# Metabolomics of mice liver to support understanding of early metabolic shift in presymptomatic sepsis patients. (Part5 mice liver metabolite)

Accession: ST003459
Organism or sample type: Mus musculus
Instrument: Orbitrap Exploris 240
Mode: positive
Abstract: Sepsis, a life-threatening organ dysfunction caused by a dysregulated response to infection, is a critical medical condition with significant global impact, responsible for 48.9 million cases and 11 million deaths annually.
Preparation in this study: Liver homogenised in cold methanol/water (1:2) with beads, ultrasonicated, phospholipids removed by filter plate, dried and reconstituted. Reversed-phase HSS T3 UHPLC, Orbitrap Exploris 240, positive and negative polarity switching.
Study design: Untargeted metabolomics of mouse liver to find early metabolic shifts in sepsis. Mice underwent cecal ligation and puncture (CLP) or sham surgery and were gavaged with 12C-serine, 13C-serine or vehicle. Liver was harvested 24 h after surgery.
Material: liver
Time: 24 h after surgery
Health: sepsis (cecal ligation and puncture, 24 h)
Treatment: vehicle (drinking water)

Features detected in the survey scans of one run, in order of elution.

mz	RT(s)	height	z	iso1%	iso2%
130.050	271	4.7e5	-	-	-
484.117	271	4.3e5	-	-	-
295.129	271	3.9e5	-	-	-
331.234	271	3.6e5	-	-	-
233.642	271	3.1e5	-	-	-
635.142	271	2.9e5	-	-	-
666.072	271	2.8e5	2	55	-
73.969	271	2.7e5	-	-	-
84.044	271	2.3e5	-	-	-
275.567	271	2.0e5	-	-	-
245.113	271	1.7e5	-	-	-
720.998	271	1.5e5	-	-	-
694.038	271	1.3e5	-	-	-
249.108	271	1.2e6	-	-	-
117.959	271	1.1e6	-	-	-
289.151	271	2.2e5	-	-	-
80.049	272	1.2e6	-	-	-
214.634	272	2.3e5	-	-	-
455.928	272	1.1e5	-	-	-
204.134	273	1.4e6	1	8	-
118.086	273	1.1e6	-	-	-
389.240	273	1.2e5	-	-	-
187.108	273	9.4e5	-	-	-
523.299	273	8.5e5	1	26	-
208.653	273	2.7e5	2	19	-
276.101	273	2.2e5	-	-	-
484.215	273	2.1e5	-	-	-
381.159	273	1.9e5	-	-	-
322.107	273	1.8e5	-	-	-
416.298	273	1.7e5	-	-	-
289.112	273	1.7e5	-	-	-
200.139	273	1.1e5	-	-	-
317.218	274	7.6e5	-	-	-
175.023	274	6.6e5	-	-	-
632.126	274	3.5e5	-	-	-
252.965	274	2.9e5	-	-	-
154.025	274	2.7e5	-	-	-
251.106	274	1.8e5	-	-	-
110.035	274	1.4e5	-	-	-
397.219	275	1.2e6	1	17	-
104.071	275	1.2e6	-	-	-
310.140	275	1.1e6	1	15	-
197.090	275	2.4e5	-	-	-
290.135	275	1.9e5	-	-	-
297.108	275	1.6e5	-	-	-
287.681	275	1.3e5	-	-	-
344.147	276	1.3e6	1	12	-
283.129	276	9.0e5	-	-	-
262.140	276	8.1e5	1	8	-
229.118	276	4.6e5	-	-	-
282.143	276	2.2e5	-	-	-
351.716	276	1.3e5	-	-	-
319.161	276	1.2e5	-	-	-
143.081	276	1.1e5	-	-	-
489.146	277	1.2e6	-	-	-
283.033	277	7.0e5	1	11	6
86.096	277	6.6e5	-	-	-
345.002	277	5.9e5	1	12	-
133.050	277	5.3e5	-	-	-
468.220	277	2.4e5	-	-	-
215.139	277	2.1e5	-	-	-
444.927	277	1.7e5	1	16	-
114.032	277	1.6e5	-	-	-
97.028	277	1.4e5	-	-	-
227.066	277	1.3e5	-	-	-
90.055	277	4.8e5	-	-	-
150.058	277	3.7e5	-	-	-
217.118	277	3.4e5	-	-	-
255.095	277	2.9e5	-	-	-
241.080	277	2.7e5	-	-	-
219.097	277	2.6e5	-	-	-
277.103	277	2.0e5	-	-	-
120.065	277	1.8e5	-	-	-
292.143	277	1.4e5	-	-	-
215.103	278	5.3e5	1	10	-
130.050	278	2.0e5	-	-	-
248.653	278	1.6e5	-	-	-
222.656	278	1.5e5	-	-	-
232.129	279	6.0e5	-	-	-
259.129	279	1.1e5	-	-	-
278.117	279	7.3e5	-	-	-
214.119	279	4.6e5	-	-	-
74.096	279	2.8e5	-	-	-
86.060	279	2.1e5	-	-	-
268.500	279	1.8e5	-	-	-
261.090	279	1.4e5	-	-	-
402.247	279	1.3e5	-	-	-
112.051	280	4.6e5	-	-	-
576.310	280	2.4e5	-	-	-
252.168	280	2.2e5	-	-	-
210.112	280	1.9e5	1	13	-
196.181	280	1.8e5	-	-	-
145.050	280	1.1e5	-	-	-
235.129	281	2.9e5	-	-	-
495.256	281	2.3e5	-	-	-
282.142	281	2.3e5	-	-	-
147.076	281	1.5e5	-	-	-
383.138	281	1.4e5	-	-	-
204.134	282	7.1e5	-	-	-
69.045	282	4.2e5	-	-	-
